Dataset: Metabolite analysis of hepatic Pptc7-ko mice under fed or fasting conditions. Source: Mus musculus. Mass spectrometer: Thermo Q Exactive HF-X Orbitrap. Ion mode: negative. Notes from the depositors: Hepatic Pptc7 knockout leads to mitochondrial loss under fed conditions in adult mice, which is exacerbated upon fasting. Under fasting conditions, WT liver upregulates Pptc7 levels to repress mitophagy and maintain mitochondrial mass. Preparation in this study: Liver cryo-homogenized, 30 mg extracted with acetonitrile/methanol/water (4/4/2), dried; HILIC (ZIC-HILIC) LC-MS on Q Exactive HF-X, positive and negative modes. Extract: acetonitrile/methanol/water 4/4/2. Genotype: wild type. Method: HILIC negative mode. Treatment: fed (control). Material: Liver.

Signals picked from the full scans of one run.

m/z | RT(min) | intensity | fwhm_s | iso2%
279.5662 | 11.18 | 6.7e5 | 5 | -
404.8838 | 11.18 | 6.5e5 | 2 | -
476.9767 | 11.18 | 5.9e5 | 3 | -
601.0090 | 11.19 | 5.6e6 | 4 | -
189.9613 | 11.19 | 5.6e6 | 3 | -
326.9061 | 11.19 | 5.2e6 | 3 | 14
344.9169 | 11.19 | 5.0e6 | 3 | 10
560.1400 | 11.19 | 4.8e6 | 5 | -
195.9051 | 11.19 | 4.5e6 | 8 | -
222.9773 | 11.19 | 4.2e6 | 3 | -
267.9389 | 11.19 | 3.5e6 | 3 | -
492.0663 | 11.19 | 2.5e6 | 4 | -
386.9832 | 11.19 | 2.0e6 | 4 | -
140.9602 | 11.19 | 2.0e6 | 3 | -
188.0557 | 11.19 | 1.8e6 | 8 | -
264.9336 | 11.19 | 1.8e6 | 3 | -
420.8885 | 11.19 | 1.4e6 | 3 | -
170.9511 | 11.19 | 1.4e6 | 4 | -
156.9354 | 11.19 | 1.3e6 | 4 | -
248.9290 | 11.19 | 1.3e6 | 3 | -
313.0595 | 11.19 | 1.2e6 | 4 | -
196.8941 | 11.19 | 1.2e6 | 3 | -
360.9217 | 11.19 | 8.7e5 | 2 | -
622.9906 | 11.19 | 8.5e5 | 3 | -
283.9436 | 11.19 | 8.1e5 | 2 | -
370.9128 | 11.19 | 7.2e5 | 3 | -
366.8647 | 11.19 | 7.1e5 | 3 | -
140.9852 | 11.19 | 6.9e5 | 27 | -
242.9362 | 11.19 | 6.6e5 | 3 | -
117.9276 | 11.19 | 6.5e5 | 7 | -
300.9546 | 11.19 | 6.3e5 | 2 | -
131.0452 | 11.20 | 1.1e6 | 4 | -
175.0239 | 11.21 | 5.0e6 | 4 | -
113.0234 | 11.21 | 4.7e6 | 3 | -
252.9144 | 11.21 | 1.8e6 | 4 | -
340.9963 | 11.21 | 1.1e6 | 3 | -
657.0040 | 11.22 | 3.4e6 | 3 | -
300.5022 | 11.22 | 2.1e6 | 4 | -
99.0077 | 11.22 | 8.2e5 | 6 | -
200.9932 | 11.22 | 7.2e5 | 3 | -
85.0284 | 11.22 | 6.6e5 | 4 | -
236.9874 | 11.23 | 4.7e6 | 8 | -
135.0288 | 11.23 | 4.6e6 | 13 | -
581.9765 | 11.23 | 3.5e6 | 3 | 8
165.0396 | 11.23 | 3.4e6 | 10 | -
290.0879 | 11.23 | 3.3e6 | 4 | -
272.8829 | 11.23 | 2.9e6 | 5 | -
740.1317 | 11.23 | 2.5e6 | 2 | -
246.0615 | 11.23 | 2.5e6 | 3 | -
370.8683 | 11.23 | 2.4e6 | 5 | -
209.0297 | 11.23 | 2.3e6 | 11 | -
241.0019 | 11.23 | 2.2e6 | 7 | -
276.9782 | 11.23 | 2.1e6 | 2 | -
199.0006 | 11.23 | 2.0e6 | 3 | -
87.0077 | 11.23 | 2.0e6 | 11 | -
485.9885 | 11.23 | 1.9e6 | 3 | -
311.9013 | 11.23 | 1.7e6 | 5 | -
192.9106 | 11.23 | 1.5e6 | 8 | -
312.8552 | 11.23 | 1.4e6 | 3 | -
196.9027 | 11.23 | 1.4e6 | 8 | -
293.8906 | 11.23 | 1.2e6 | 5 | -
235.9911 | 11.23 | 1.2e6 | 8 | -
312.8983 | 11.23 | 1.1e6 | 5 | -
314.9650 | 11.23 | 1.0e6 | 6 | -
309.8555 | 11.23 | 9.3e5 | 3 | -
294.8877 | 11.23 | 9.2e5 | 5 | -
207.0139 | 11.23 | 9.0e5 | 9 | -
273.8828 | 11.23 | 7.7e5 | 5 | -
290.9940 | 11.23 | 7.0e5 | 6 | -
311.8558 | 11.23 | 6.8e5 | 3 | -
228.0508 | 11.23 | 6.7e5 | 3 | -
463.9778 | 11.23 | 6.5e5 | 3 | -
137.9856 | 11.23 | 6.5e5 | 15 | -
306.8565 | 11.23 | 6.4e5 | 6 | -
308.8548 | 11.23 | 6.0e5 | 3 | -
132.0292 | 11.23 | 3.9e6 | 4 | -
187.1080 | 11.23 | 1.3e6 | 4 | -
337.0550 | 11.23 | 1.2e6 | 3 | -
308.0808 | 11.23 | 8.1e5 | 4 | -
213.0163 | 11.23 | 7.7e5 | 7 | -
356.8813 | 11.23 | 6.8e5 | 3 | -
525.9811 | 11.23 | 6.6e5 | 3 | -
425.4523 | 11.23 | 5.8e5 | 3 | -
147.0289 | 11.24 | 3.0e6 | 8 | -
587.1272 | 11.24 | 1.9e6 | 4 | -
133.1111 | 11.24 | 1.1e6 | 3 | -
72.9920 | 11.24 | 8.9e5 | 26 | -
158.9381 | 11.24 | 8.4e5 | 22 | -
364.0819 | 11.24 | 7.6e5 | 3 | -
609.1092 | 11.24 | 5.9e5 | 3 | -
473.1521 | 11.24 | 5.8e5 | 3 | -
502.9943 | 11.25 | 1.2e6 | 4 | -
223.0930 | 11.25 | 9.7e5 | 4 | -
236.0230 | 11.25 | 9.5e5 | 3 | -
355.5024 | 11.25 | 7.6e5 | 3 | -
205.0347 | 11.26 | 5.2e6 | 7 | -
523.1679 | 11.26 | 2.8e6 | 3 | -
407.0061 | 11.26 | 2.5e6 | 4 | -
326.0210 | 11.26 | 1.6e6 | 4 | -
508.1443 | 11.26 | 1.5e6 | 3 | -
